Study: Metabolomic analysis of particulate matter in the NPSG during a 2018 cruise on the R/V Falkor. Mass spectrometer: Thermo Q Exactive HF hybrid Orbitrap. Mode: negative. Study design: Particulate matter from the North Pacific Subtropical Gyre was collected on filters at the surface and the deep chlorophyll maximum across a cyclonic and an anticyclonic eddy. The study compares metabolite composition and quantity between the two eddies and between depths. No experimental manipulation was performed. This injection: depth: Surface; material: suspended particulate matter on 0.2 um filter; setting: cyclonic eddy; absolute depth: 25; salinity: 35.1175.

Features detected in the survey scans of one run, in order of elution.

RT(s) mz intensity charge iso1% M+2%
294 389.182 8.0e4 - - -
295 99.044 3.2e5 - - -
296 169.086 1.2e5 - - -
297 331.177 1.5e5 - - -
297 79.956 1.3e5 - - -
297 123.044 9.6e4 - - -
297 96.984 8.3e4 - - -
298 83.049 1.2e5 - - -
298 363.166 1.1e5 - - -
299 133.051 1.9e5 - - -
299 127.075 1.1e5 - - -
300 80.964 3.1e5 - - -
300 205.159 1.2e5 - - -
300 311.169 1.2e5 - - -
300 325.185 8.6e4 - - -
301 275.150 1.8e5 - - -
301 137.940 1.3e5 - - -
301 122.035 1.1e5 - - -
301 147.066 1.1e5 - - -
301 299.150 1.1e5 - - -
301 100.039 8.0e4 - - -
302 95.979 4.7e5 - - -
302 124.998 1.5e5 - - -
302 111.019 1.0e5 - - -
303 114.935 5.2e5 - - -
303 60.016 1.0e5 - - -
304 277.166 8.6e4 - - -
305 241.108 1.9e5 - - -
305 134.981 1.6e5 - - -
306 115.039 2.4e5 - - -
306 84.008 1.3e5 - - -
306 235.082 1.1e5 - - -
306 215.165 1.0e5 - - -
306 203.056 9.2e4 - - -
307 199.061 1.0e5 - - -
307 60.870 5.7e5 - - -
307 130.086 2.6e5 - - -
307 231.124 9.5e4 - - -
307 137.035 7.7e4 - - -
308 78.918 1.2e5 - - -
309 168.004 2.4e5 - - -
309 60.974 1.7e5 - - -
309 247.082 1.1e5 - - -
310 227.202 1.5e5 - - -
310 117.055 1.5e5 - - -
311 119.034 1.7e5 - - -
311 65.013 1.7e5 - - -
311 124.051 1.6e5 - - -
311 257.140 1.3e5 - - -
311 243.087 1.2e5 - - -
311 229.144 1.2e5 - - -
311 111.019 1.1e5 - - -
311 261.098 1.0e5 - - -
312 185.154 2.0e5 - - -
312 60.974 1.7e5 - - -
312 138.066 1.2e5 - - -
313 60.870 5.7e5 - - -
313 213.149 4.8e5 - - -
313 61.027 2.8e5 - - -
313 336.328 1.4e5 - - -
313 301.130 9.9e4 - - -
313 169.086 9.3e4 - - -
313 170.996 5.7e4 - - -
314 61.009 2.0e5 - - -
314 157.086 1.4e5 - - -
315 245.140 1.2e5 - - -
316 161.045 9.9e4 - - -
317 389.182 9.7e4 - - -
317 61.017 6.2e5 - - -
317 261.135 1.3e5 - - -
317 60.978 1.3e5 - - -
317 405.214 1.1e5 - - -
318 60.870 6.3e5 - - -
318 155.999 9.1e4 - - -
318 157.015 8.4e4 - - -
319 82.029 3.7e5 - - -
319 61.017 3.6e5 - - -
319 68.013 2.9e5 - - -
319 65.997 2.5e5 - - -
319 65.013 2.5e5 - - -
319 124.051 1.6e5 - - -
319 301.166 1.4e5 - - -
319 150.055 1.1e5 - - -
320 108.019 7.6e4 - - -
321 155.071 2.0e5 - - -
321 80.916 1.3e5 - - -
321 243.087 1.2e5 - - -
321 255.124 1.0e5 - - -
321 349.187 1.0e5 - - -
322 151.039 1.1e5 - - -
323 61.027 2.4e5 - - -
323 191.092 1.3e5 - - -
324 114.935 5.1e5 - - -
324 61.036 2.4e5 - - -
324 239.140 1.1e5 - - -
324 319.140 1.0e5 - - -
325 60.957 2.5e5 - - -
327 61.027 2.0e5 - - -
327 60.974 1.7e5 - - -
327 119.034 1.4e5 - - -
328 61.009 1.7e5 - - -
328 80.011 1.4e5 - - -
328 157.086 1.2e5 - - -
328 115.075 4.0e5 - - -
328 84.008 1.8e5 - - -
328 185.118 1.1e5 - - -
329 120.056 3.2e5 - - -
329 121.051 2.7e5 - - -
329 124.051 1.4e5 - - -
329 311.169 1.2e5 - - -
329 127.075 1.0e5 - - -
330 60.870 5.6e5 - - -
330 148.051 3.5e5 - - -
330 131.035 2.9e5 - - -
330 130.040 2.9e5 - - -
330 65.997 2.6e5 - - -
330 171.067 2.5e5 - - -
330 133.051 2.4e5 - - -
330 118.040 2.4e5 - - -
330 138.066 2.1e5 - - -
330 96.056 2.1e5 - - -
330 114.019 1.6e5 - - -
330 99.019 9.9e4 - - -
330 243.160 7.4e4 - - -
331 111.055 1.9e5 - - -
331 249.098 1.8e5 - - -
331 405.214 1.3e5 - - -
331 231.124 1.1e5 - - -
331 153.091 9.4e4 - - -
332 329.161 1.1e5 - - -
332 203.056 9.6e4 - - -
333 299.114 9.8e4 - - -
335 261.098 1.4e5 - - -
336 61.010 1.5e5 - - -
336 180.958 1.1e5 - - -
337 363.166 1.5e5 - - -
337 123.044 1.1e5 - - -
337 157.015 8.1e4 - - -
338 65.013 2.2e5 - - -
338 391.198 1.8e5 - - -
338 278.133 1.7e5 - - -
338 245.140 1.7e5 - - -
338 345.156 1.3e5 - - -
338 114.935 5.8e5 - - -
338 243.087 1.3e5 - - -
338 331.140 1.2e5 - - -
338 117.091 1.2e5 - - -
338 293.161 9.9e4 - - -
339 219.175 4.3e5 - - -
339 61.009 1.5e5 - - -
340 61.027 2.9e5 - - -
340 303.145 2.0e5 - - -
340 97.040 9.0e4 - - -
340 167.071 6.2e4 - - -
341 277.166 1.5e5 - - -
341 319.140 1.1e5 - - -
342 291.145 3.3e5 - - -
342 315.145 1.9e5 - - -
342 61.009 1.9e5 - - -
342 305.125 1.7e5 - - -
342 169.086 1.3e5 - - -
342 199.134 1.1e5 - - -
342 189.113 9.4e4 - - -
342 154.087 8.2e4 - - -
343 178.071 4.3e5 - - -
343 116.071 4.3e5 - - -
343 60.870 3.8e5 - - -
343 287.114 1.6e5 - - -
343 235.082 1.5e5 - - -
343 247.082 1.2e5 - - -
343 95.024 1.1e5 - - -
344 147.066 1.9e5 - - -
344 349.187 1.1e5 - - -
345 131.083 1.7e5 - - -
345 111.019 1.2e5 - - -
345 449.240 8.5e4 - - -
345 125.035 8.3e4 - - -
346 235.119 3.1e5 - - -
346 205.108 1.3e5 - - -
346 373.187 1.2e5 - - -
346 191.092 1.2e5 - - -
348 217.072 1.5e5 - - -
348 119.034 9.6e4 - - -
349 219.087 4.2e5 - - -
349 151.039 9.1e4 - - -
349 357.193 8.9e4 - - -
349 60.974 1.8e5 - - -
349 229.144 1.7e5 - - -
349 227.092 1.6e5 - - -
349 393.214 1.4e5 - - -
349 301.130 1.2e5 - - -
349 100.039 9.4e4 - - -
350 267.074 1.5e5 - - -
350 299.150 1.4e5 - - -
350 389.182 1.2e5 - - -
351 283.119 1.2e5 - - -
351 239.140 9.1e4 - - -
352 60.870 5.2e5 - - -
352 339.905 4.7e5 - - -
352 245.103 3.2e5 - - -
